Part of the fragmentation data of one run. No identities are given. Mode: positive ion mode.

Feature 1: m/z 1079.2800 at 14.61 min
m/e | 953.078 | 458.170 | 826.393 | 948.719 | 1039.916 | 813.262 | 847.835
INTENSITY | 100 | 95 | 95 | 95 | 95 | 90 | 86

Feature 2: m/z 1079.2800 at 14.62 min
m/e | 1079.279 | 640.108 | 663.924 | 165.966 | 670.440 | 518.762 | 539.921 | 632.970
INTENSITY | 100 | 5 | 4 | 3 | 3 | 3 | 3 | 3

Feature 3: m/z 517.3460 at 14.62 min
m/e | 477.252 | 100.119 | 453.822 | 147.083 | 372.177 | 436.998 | 264.862 | 364.066 | 456.992 | 147.062 | 351.097 | 415.034 | 260.095 | 281.051 | 412.880
INTENSITY | 100 | 85 | 85 | 69 | 67 | 62 | 56 | 54 | 54 | 51 | 51 | 49 | 46 | 46 | 46

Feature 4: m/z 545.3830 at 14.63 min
m/e | 321.207 | 205.096 | 517.275 | 454.299 | 533.773 | 324.350 | 463.932 | 501.293 | 175.142 | 268.300 | 282.980 | 464.982 | 517.298
INTENSITY | 100 | 68 | 39 | 30 | 29 | 28 | 28 | 28 | 26 | 24 | 24 | 24 | 24

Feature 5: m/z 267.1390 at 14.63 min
m/e | 98.984 | 98.991 | 80.970 | 235.142 | 225.232 | 224.185 | 149.056 | 119.056 | 144.012 | 228.234 | 250.977
INTENSITY | 100 | 16 | 12 | 11 | 10 | 6 | 5 | 5 | 5 | 5 | 5

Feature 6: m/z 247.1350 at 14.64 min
m/e | 124.085 | 124.093 | 148.088 | 141.013 | 165.118 | 107.061 | 125.088 | 173.054 | 83.067 | 147.835 | 83.063 | 247.137 | 149.103 | 155.091 | 163.096 | 173.116
INTENSITY | 100 | 39 | 34 | 33 | 16 | 13 | 12 | 9 | 7 | 7 | 6 | 6 | 6 | 5 | 5 | 5

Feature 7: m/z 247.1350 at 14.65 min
m/e | 124.086 | 124.097 | 141.012 | 148.085 | 201.047 | 163.104 | 190.130 | 83.061 | 175.096 | 191.010 | 95.056 | 207.034 | 107.064 | 125.094 | 166.137 | 148.099 | 107.059 | 137.043
INTENSITY | 100 | 19 | 14 | 14 | 12 | 10 | 8 | 7 | 7 | 6 | 6 | 6 | 5 | 5 | 5 | 5 | 5 | 5

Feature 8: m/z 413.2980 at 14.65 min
m/e | 413.293 | 291.125 | 368.167 | 273.073 | 373.204 | 290.850 | 326.963 | 169.042
INTENSITY | 100 | 40 | 28 | 27 | 24 | 22 | 20 | 17

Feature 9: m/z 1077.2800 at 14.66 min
m/e | 812.854 | 1031.002 | 446.123 | 1061.923 | 445.114 | 147.065 | 632.307 | 755.553 | 763.949 | 1000.258 | 224.065 | 430.086 | 1036.705 | 1060.348 | 770.838 | 1048.704 | 224.091 | 447.104 | 506.116 | 707.519 | 1043.263 | 288.122
INTENSITY | 100 | 87 | 85 | 85 | 72 | 64 | 64 | 56 | 56 | 56 | 54 | 54 | 54 | 54 | 51 | 51 | 49 | 49 | 49 | 49 | 49 | 46

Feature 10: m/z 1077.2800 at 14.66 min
m/e | 1077.295 | 374.106 | 445.118 | 371.096 | 507.107 | 713.463 | 447.130 | 889.240 | 203.032 | 1037.805 | 521.120 | 282.057 | 371.109 | 375.107 | 434.090 | 1057.873 | 296.113 | 355.064 | 431.098 | 889.025 | 919.628 | 1074.991
INTENSITY | 100 | 13 | 12 | 11 | 11 | 11 | 8 | 8 | 8 | 8 | 7 | 6 | 6 | 6 | 6 | 6 | 6 | 6 | 6 | 6 | 6 | 6

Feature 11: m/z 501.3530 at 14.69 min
m/e | 295.177 | 135.094 | 332.116 | 247.118 | 229.162 | 151.070 | 460.427 | 484.443 | 135.076 | 203.064 | 445.446
INTENSITY | 100 | 39 | 37 | 28 | 24 | 20 | 20 | 20 | 19 | 18 | 18

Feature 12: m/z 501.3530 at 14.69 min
m/e | 295.178 | 404.197 | 420.834 | 302.945 | 175.105 | 277.162 | 295.159 | 135.081 | 147.068 | 231.028
INTENSITY | 100 | 46 | 29 | 28 | 27 | 26 | 24 | 23 | 22 | 20

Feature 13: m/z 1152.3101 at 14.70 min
m/e | 1152.296 | 1043.769 | 977.649
INTENSITY | 100 | 25 | 6

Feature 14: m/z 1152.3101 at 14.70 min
m/e | 1152.297 | 1147.736 | 812.869 | 356.076 | 656.816 | 962.897 | 862.274 | 589.683 | 753.663 | 507.091 | 651.319 | 810.241
INTENSITY | 100 | 9 | 9 | 8 | 8 | 7 | 6 | 6 | 6 | 6 | 6 | 6

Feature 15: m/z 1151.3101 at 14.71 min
m/e | 1151.296 | 881.588 | 374.108 | 578.109 | 281.044 | 376.107 | 629.472 | 434.076 | 439.035 | 479.791 | 835.150 | 1066.831 | 1111.975
INTENSITY | 100 | 10 | 6 | 6 | 6 | 5 | 5 | 5 | 5 | 5 | 5 | 5 | 5

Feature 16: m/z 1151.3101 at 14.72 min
m/e | 297.093 | 223.094 | 583.112 | 963.852 | 937.222 | 1031.972 | 1064.941 | 881.599
INTENSITY | 100 | 70 | 60 | 57 | 47 | 45 | 45 | 43

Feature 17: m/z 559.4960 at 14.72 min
m/e | 433.309 | 282.139 | 466.443 | 395.120 | 277.103 | 351.218
INTENSITY | 100 | 96 | 86 | 82 | 75 | 68

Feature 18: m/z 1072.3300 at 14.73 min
m/e | 371.103 | 445.118 | 355.069 | 429.086 | 371.122 | 503.095 | 447.120 | 356.061 | 372.108 | 520.137 | 297.073 | 446.135 | 503.119 | 1072.331 | 341.009 | 315.101 | 281.058 | 369.138 | 356.081 | 519.132 | 445.151 | 371.074 | 1039.285 | 1036.389 | 505.100 | 578.127 | 267.008 | 270.711
INTENSITY | 100 | 85 | 71 | 41 | 27 | 21 | 17 | 17 | 16 | 16 | 15 | 15 | 14 | 13 | 13 | 11 | 11 | 11 | 10 | 10 | 9 | 9 | 8 | 7 | 7 | 7 | 6 | 6

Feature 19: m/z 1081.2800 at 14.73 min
m/e | 853.884 | 803.675 | 411.160 | 780.094 | 1018.095 | 1041.962 | 1063.097
INTENSITY | 100 | 63 | 60 | 57 | 57 | 57 | 54

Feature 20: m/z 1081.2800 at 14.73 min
m/e | 1081.264 | 786.508 | 997.825
INTENSITY | 100 | 2 | 2

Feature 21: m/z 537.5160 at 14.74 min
m/e | 282.281 | 281.293 | 299.304 | 283.282 | 271.287 | 414.825 | 299.315 | 300.304 | 281.310 | 327.350 | 300.319 | 470.107 | 326.351 | 504.098 | 310.297 | 241.102 | 245.063 | 118.053 | 464.380 | 107.972 | 254.236 | 300.296 | 497.295
INTENSITY | 100 | 37 | 32 | 31 | 16 | 13 | 11 | 10 | 9 | 7 | 5 | 5 | 5 | 5 | 5 | 4 | 4 | 4 | 4 | 3 | 3 | 3 | 3

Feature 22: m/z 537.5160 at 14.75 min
m/e | 282.280 | 299.310 | 281.298 | 283.282 | 299.297 | 310.301 | 371.164 | 283.263 | 384.203 | 311.313 | 491.254 | 178.839 | 309.326 | 309.301 | 310.313 | 328.355 | 253.258 | 284.850 | 342.014 | 384.143 | 276.924 | 300.317
INTENSITY | 100 | 40 | 18 | 14 | 13 | 6 | 6 | 5 | 4 | 4 | 3 | 3 | 3 | 3 | 3 | 3 | 3 | 3 | 3 | 3 | 2 | 2

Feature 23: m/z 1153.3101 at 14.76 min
m/e | 858.410 | 745.861 | 767.308 | 825.814 | 404.163 | 575.190
INTENSITY | 100 | 67 | 62 | 45 | 43 | 43

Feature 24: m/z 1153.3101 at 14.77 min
m/e | 106.975 | 1069.980 | 397.068 | 1085.894 | 1118.800 | 517.861 | 804.520 | 741.512 | 824.967 | 1136.026 | 433.136
INTENSITY | 100 | 98 | 65 | 60 | 60 | 57 | 50 | 47 | 47 | 47 | 45

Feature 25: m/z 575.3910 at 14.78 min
m/e | 547.389 | 244.137 | 421.143 | 531.306
INTENSITY | 100 | 81 | 65 | 58

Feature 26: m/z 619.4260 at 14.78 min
m/e | 619.432 | 62.989 | 408.699 | 259.090 | 111.116 | 175.030 | 105.060 | 259.074 | 408.353 | 449.028
INTENSITY | 100 | 8 | 7 | 6 | 5 | 5 | 5 | 5 | 4 | 4

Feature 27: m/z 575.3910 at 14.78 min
m/e | 535.451 | 362.922 | 404.222
INTENSITY | 100 | 83 | 66

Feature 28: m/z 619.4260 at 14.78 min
m/e | 564.297 | 400.956 | 299.289 | 219.093 | 514.365 | 583.318 | 438.425 | 417.130 | 530.409 | 409.263 | 448.297
INTENSITY | 100 | 67 | 52 | 50 | 48 | 48 | 46 | 43 | 41 | 39 | 39

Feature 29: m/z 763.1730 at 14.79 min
m/e | 763.166 | 431.097 | 209.035 | 429.868 | 690.454 | 701.520 | 357.065 | 509.117 | 223.083 | 653.760 | 173.014 | 209.026 | 285.045 | 345.004 | 281.059 | 291.171 | 421.029 | 432.089 | 503.112 | 509.086
INTENSITY | 100 | 12 | 12 | 11 | 9 | 9 | 8 | 8 | 7 | 7 | 7 | 7 | 7 | 7 | 7 | 7 | 6 | 6 | 6 | 6

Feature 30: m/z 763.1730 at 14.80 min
m/e | 763.182 | 507.094 | 283.035 | 725.649 | 753.018 | 200.961 | 431.088 | 222.079 | 343.008 | 419.735 | 561.358 | 284.055 | 356.071 | 384.169 | 418.031 | 750.237 | 404.322 | 328.958 | 749.831 | 282.047 | 289.157 | 369.379 | 197.017 | 281.045 | 410.266 | 526.130 | 284.043 | 489.698
INTENSITY | 100 | 5 | 4 | 4 | 3 | 3 | 3 | 3 | 3 | 3 | 3 | 3 | 3 | 3 | 3 | 3 | 2 | 2 | 2 | 2 | 2 | 2 | 2 | 2 | 2 | 2 | 2 | 2

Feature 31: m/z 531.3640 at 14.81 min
m/e | 365.159 | 471.225 | 458.177 | 387.184 | 135.083 | 319.145 | 296.982
INTENSITY | 100 | 83 | 76 | 72 | 69 | 69 | 62

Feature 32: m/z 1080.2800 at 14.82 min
m/e | 1080.268 | 581.885 | 1047.649 | 1061.012 | 929.037 | 989.229 | 278.944
INTENSITY | 100 | 3 | 3 | 3 | 2 | 2 | 2

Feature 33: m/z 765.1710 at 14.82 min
m/e | 765.179 | 502.075 | 367.759 | 752.020 | 147.069 | 577.521 | 274.202 | 301.124 | 188.076 | 373.120 | 422.029 | 648.943
INTENSITY | 100 | 5 | 3 | 3 | 3 | 3 | 3 | 2 | 2 | 2 | 2 | 2

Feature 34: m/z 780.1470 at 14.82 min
m/e | 780.159 | 605.394 | 338.964 | 539.516 | 409.260 | 735.290 | 750.010
INTENSITY | 100 | 23 | 16 | 14 | 10 | 9 | 9

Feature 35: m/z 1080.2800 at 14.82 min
m/e | 999.568 | 1046.506 | 1018.090 | 1060.816 | 1047.764
INTENSITY | 100 | 70 | 67 | 67 | 60

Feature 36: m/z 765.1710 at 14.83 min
m/e | 765.175 | 682.945 | 280.187 | 706.527 | 428.274 | 611.376 | 264.197 | 754.970 | 436.046 | 447.121 | 521.203 | 598.340
INTENSITY | 100 | 5 | 3 | 2 | 2 | 2 | 2 | 2 | 2 | 2 | 2 | 2

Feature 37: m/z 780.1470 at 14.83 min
m/e | 176.145 | 371.171 | 461.370 | 430.316 | 535.193 | 561.011 | 259.135 | 706.956
INTENSITY | 100 | 100 | 57 | 52 | 50 | 50 | 35 | 35

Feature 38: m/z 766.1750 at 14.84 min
m/e | 766.169 | 722.562 | 356.180 | 684.931 | 107.965 | 429.085 | 553.172 | 462.859 | 724.984
INTENSITY | 100 | 11 | 5 | 5 | 5 | 5 | 5 | 4 | 4

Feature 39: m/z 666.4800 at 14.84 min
m/e | 666.488 | 191.064 | 590.378 | 568.395 | 622.384 | 316.157 | 518.667 | 628.749
INTENSITY | 100 | 6 | 6 | 5 | 5 | 4 | 4 | 4

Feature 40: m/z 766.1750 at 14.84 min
m/e | 766.169 | 698.937 | 506.357 | 724.926 | 389.121 | 588.000 | 293.249 | 458.899 | 467.380 | 597.936
INTENSITY | 100 | 4 | 4 | 4 | 3 | 3 | 3 | 3 | 3 | 3

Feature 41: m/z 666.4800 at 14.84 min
m/e | 353.303 | 625.409 | 597.142
INTENSITY | 100 | 71 | 45

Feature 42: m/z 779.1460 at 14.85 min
m/e | 779.154 | 779.134 | 612.961 | 765.312 | 226.949 | 241.084 | 332.266 | 766.681 | 335.003 | 289.131 | 98.923 | 733.463
INTENSITY | 100 | 35 | 8 | 8 | 8 | 8 | 7 | 7 | 7 | 6 | 5 | 5

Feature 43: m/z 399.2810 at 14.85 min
m/e | 167.036 | 341.206 | 327.881 | 278.188 | 355.709 | 359.173 | 164.047 | 192.097 | 231.064 | 358.150 | 179.099 | 254.187 | 133.067 | 136.047 | 150.090 | 182.152 | 341.003
INTENSITY | 100 | 59 | 41 | 37 | 35 | 34 | 29 | 29 | 29 | 29 | 28 | 28 | 26 | 26 | 26 | 26 | 26

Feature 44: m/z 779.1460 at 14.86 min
m/e | 779.149 | 531.746 | 425.868 | 654.921 | 372.090 | 465.098 | 644.283 | 655.032 | 738.944
INTENSITY | 100 | 9 | 5 | 5 | 4 | 4 | 4 | 4 | 3

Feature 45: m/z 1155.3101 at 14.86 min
m/e | 1133.506 | 962.467 | 1067.865 | 1153.354 | 998.363 | 302.076 | 1101.058
INTENSITY | 100 | 83 | 83 | 76 | 69 | 66 | 62

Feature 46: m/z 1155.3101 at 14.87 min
m/e | 1155.321 | 742.805 | 453.029 | 448.368 | 712.676 | 812.958 | 704.896 | 1087.792
INTENSITY | 100 | 19 | 17 | 15 | 12 | 12 | 12 | 12

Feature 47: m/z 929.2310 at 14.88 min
m/e | 929.227 | 346.014 | 430.085 | 233.051 | 883.692 | 925.143 | 215.137 | 449.115 | 578.945 | 655.436 | 604.850 | 259.080 | 432.064 | 907.140 | 880.640 | 358.062 | 360.062 | 433.073
INTENSITY | 100 | 5 | 3 | 3 | 2 | 2 | 2 | 2 | 2 | 2 | 2 | 1 | 1 | 1 | 1 | 1 | 1 | 1

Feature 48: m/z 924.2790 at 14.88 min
m/e | 371.099 | 429.088 | 281.053 | 372.101 | 371.118 | 445.116 | 446.122 | 355.053 | 429.106 | 372.090 | 223.062 | 355.073 | 430.090 | 341.015 | 819.746 | 502.128 | 297.081 | 504.126 | 445.137 | 876.752 | 225.074 | 295.107 | 488.406 | 355.090 | 453.383 | 489.042 | 486.145 | 300.756
INTENSITY | 100 | 72 | 27 | 26 | 23 | 22 | 21 | 17 | 15 | 14 | 13 | 11 | 10 | 9 | 9 | 8 | 8 | 8 | 7 | 7 | 6 | 6 | 6 | 6 | 6 | 6 | 6 | 5

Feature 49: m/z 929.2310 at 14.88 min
m/e | 929.221 | 723.748 | 373.102 | 867.148 | 431.113 | 759.975 | 677.961 | 431.096 | 507.110 | 824.966 | 284.051 | 761.522 | 299.078 | 446.126 | 357.082 | 261.107 | 433.079 | 828.952
INTENSITY | 100 | 2 | 2 | 2 | 2 | 2 | 1 | 1 | 1 | 1 | 1 | 1 | 1 | 1 | 1 | 1 | 1 | 1

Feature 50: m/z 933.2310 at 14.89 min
m/e | 933.222 | 860.156 | 774.650 | 710.926 | 735.486 | 918.767 | 879.738 | 291.202 | 770.213
INTENSITY | 100 | 4 | 3 | 3 | 3 | 3 | 2 | 2 | 2

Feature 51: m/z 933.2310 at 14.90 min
m/e | 933.244 | 307.270 | 892.944 | 918.576 | 761.220 | 851.768 | 879.754 | 809.365 | 796.137 | 928.592 | 857.897
INTENSITY | 100 | 10 | 10 | 10 | 9 | 8 | 8 | 8 | 7 | 7 | 6

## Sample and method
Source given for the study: cover crops
Study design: Root exudates of about 19 cover crop species were profiled by untapped LC-MS/MS in data-dependent acquisition mode. Each species has about three replicates, alongside pooled QC and blank samples. The design supports comparing exudate profiles between species.
Preparation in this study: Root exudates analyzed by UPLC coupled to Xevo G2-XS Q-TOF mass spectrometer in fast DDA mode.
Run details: material: root exudate
Dataset: CoverCrop RootExudates LCMS/MS DDA
Accession: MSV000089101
